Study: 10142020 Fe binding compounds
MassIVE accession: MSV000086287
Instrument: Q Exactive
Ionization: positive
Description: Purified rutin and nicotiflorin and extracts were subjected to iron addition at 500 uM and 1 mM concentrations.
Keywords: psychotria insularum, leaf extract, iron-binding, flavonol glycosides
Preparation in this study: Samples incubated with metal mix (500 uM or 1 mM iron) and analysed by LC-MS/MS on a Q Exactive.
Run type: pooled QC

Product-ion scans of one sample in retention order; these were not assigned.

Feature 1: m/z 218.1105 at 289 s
98.976 15, 116.986 14, 121.103 9, 134.997 16, 154.824 8, 202.077 10, 203.086 204, 218.109 999

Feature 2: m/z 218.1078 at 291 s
94.016 17, 98.976 45, 116.986 32, 177.007 18, 203.086 196, 218.109 999

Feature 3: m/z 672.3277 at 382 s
268.097 999, 286.108 449, 314.139 430

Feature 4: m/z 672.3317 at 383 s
268.097 999, 286.108 471, 314.139 459

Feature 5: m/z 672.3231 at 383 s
268.097 999, 286.108 479, 314.139 489

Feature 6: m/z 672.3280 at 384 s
268.097 999, 286.108 475, 314.139 514

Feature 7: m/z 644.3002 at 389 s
88.979 23, 162.945 12, 192.936 11, 268.097 999, 286.108 415, 286.140 16, 312.904 15, 314.139 334, 376.387 14, 607.302 13

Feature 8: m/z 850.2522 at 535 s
91.058 523, 167.056 179, 223.064 211, 225.043 211, 285.010 558, 299.062 623, 355.070 999, 359.029 521, 371.102 256, 429.089 206
